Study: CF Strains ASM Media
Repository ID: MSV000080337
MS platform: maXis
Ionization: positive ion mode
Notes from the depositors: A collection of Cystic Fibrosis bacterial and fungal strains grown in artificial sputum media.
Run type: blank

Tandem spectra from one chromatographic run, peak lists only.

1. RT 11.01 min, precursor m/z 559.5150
Peak m/z	Int.
162.9951	92
184.0731	84
193.1193	75
272.1353	82
311.3030	95
317.3301	90
357.1579	82
411.8214	81
542.3474	76
559.5142	999

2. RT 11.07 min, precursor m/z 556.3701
Peak m/z	Int.
133.0840	999
161.0800	823
162.0503	985
196.9452	823
217.0653	770
302.2454	756
333.0957	783
445.1837	864
485.3990	932
553.3524	797

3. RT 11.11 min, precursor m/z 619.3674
Peak m/z	Int.
264.2677	771
371.1754	388
455.9865	444
475.9849	366
503.1965	361
540.0038	388
584.7084	383
616.5811	822
617.5731	405
619.3632	999

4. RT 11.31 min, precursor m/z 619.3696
Peak m/z	Int.
262.2477	752
264.2694	999
264.3041	359
282.2751	362
477.9868	305
540.0051	383
616.5842	417
617.5134	295
617.5717	274
619.3683	837

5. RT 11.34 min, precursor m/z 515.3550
Peak m/z	Int.
184.8939	166
210.0273	182
256.2592	188
328.8072	170
426.8101	203
469.3864	173
469.9852	218
471.7883	179
513.4054	179
515.3566	999

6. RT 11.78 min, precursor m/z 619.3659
Peak m/z	Int.
264.2698	529
282.2798	461
296.9301	322
336.3292	322
413.0220	385
487.3198	314
540.0024	426
541.0217	305
615.5849	399
619.3723	999

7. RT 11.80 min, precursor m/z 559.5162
Peak m/z	Int.
126.1393	132
218.9117	127
246.1415	134
281.2923	125
284.2640	132
288.0841	134
359.2360	143
503.3345	157
557.9968	148
559.5117	999

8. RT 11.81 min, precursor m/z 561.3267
Peak m/z	Int.
176.1193	118
232.8986	131
310.3202	133
457.2818	155
481.8979	149
515.3148	143
516.3644	127
559.3838	241
559.5193	693
561.3233	999

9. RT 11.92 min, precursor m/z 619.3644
Peak m/z	Int.
87.0440	243
262.2493	298
264.2693	406
358.7718	243
371.2395	239
394.9705	239
540.0033	267
574.3607	284
616.5776	270
619.3611	999

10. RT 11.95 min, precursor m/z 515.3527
Peak m/z	Int.
170.9630	133
176.0610	128
189.0612	154
205.0301	126
212.2480	174
214.1261	148
256.2648	231
357.1925	133
513.4139	161
515.3551	999

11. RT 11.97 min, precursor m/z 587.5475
Peak m/z	Int.
131.0669	123
186.9328	139
303.2730	139
346.0111	125
520.4649	123
531.2592	139
568.4792	136
584.6128	259
585.5542	125
587.5505	999

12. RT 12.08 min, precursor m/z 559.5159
Peak m/z	Int.
178.9081	342
205.1954	268
291.1591	310
300.8994	294
302.9442	305
374.8801	421
515.3246	484
523.0485	289
556.5817	484
559.5151	999

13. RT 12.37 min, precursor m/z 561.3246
Peak m/z	Int.
136.9019	147
282.2867	152
291.8822	144
310.3203	152
514.1401	152
558.5344	163
559.3788	681
559.5159	999
559.5793	169
561.3263	766

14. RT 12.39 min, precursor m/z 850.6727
Peak m/z	Int.
87.0455	185
175.1408	261
206.1479	207
260.1644	182
293.1983	195
331.2488	189
355.0590	189
625.0518	232
763.3759	195
850.6654	999

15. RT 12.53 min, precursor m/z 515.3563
Peak m/z	Int.
114.9889	151
162.9984	111
195.0615	98
227.8902	121
264.2619	104
283.2623	184
284.2496	125
458.2731	111
512.5256	109
515.3550	999

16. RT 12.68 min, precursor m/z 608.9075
Peak m/z	Int.
139.0757	805
218.9249	805
239.1620	820
244.0532	954
402.2618	820
425.1318	805
439.1523	999
513.9187	820
606.5087	835
607.3262	910

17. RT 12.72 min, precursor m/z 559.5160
Peak m/z	Int.
94.9681	124
134.0280	136
213.1091	126
218.0533	126
239.0203	155
503.8108	138
515.3161	262
556.3927	164
557.3948	193
559.5156	999

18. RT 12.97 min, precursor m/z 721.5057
Peak m/z	Int.
151.1464	126
158.9627	141
184.0770	146
206.8987	135
217.2030	148
551.3205	290
577.5248	196
578.5168	342
663.4517	235
685.4347	999

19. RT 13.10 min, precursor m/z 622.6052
Peak m/z	Int.
216.9239	266
252.2621	336
264.2699	999
265.2725	406
282.2830	514
477.9861	371
540.0005	523
558.0147	422
619.3644	358
620.3726	273

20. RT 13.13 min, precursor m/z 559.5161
Peak m/z	Int.
157.1234	117
176.0240	123
200.9602	127
243.0229	117
313.1941	123
348.9898	123
407.2563	134
457.2384	166
515.3203	153
559.5154	999

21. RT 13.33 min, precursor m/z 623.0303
Peak m/z	Int.
247.9314	338
265.2704	731
282.2729	348
309.9556	313
331.9547	383
361.9344	353
477.9963	502
540.0060	999
558.0146	338
623.0264	796

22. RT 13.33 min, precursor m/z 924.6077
Peak m/z	Int.
162.0734	108
214.7782	59
226.9514	59
265.2510	56
591.5314	145
592.5367	95
817.6746	66
921.8298	65
922.0089	999
923.0076	196

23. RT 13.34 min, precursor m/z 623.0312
Peak m/z	Int.
193.9745	222
331.9505	263
352.9041	249
393.9771	334
476.0810	246
477.9817	341
540.0000	859
558.0170	522
602.0181	266
623.0334	999

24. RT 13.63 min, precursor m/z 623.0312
Peak m/z	Int.
289.9446	152
351.9643	216
393.9666	251
395.9685	253
457.9835	187
475.9907	154
477.9932	223
540.0073	999
558.0172	180
623.0290	890
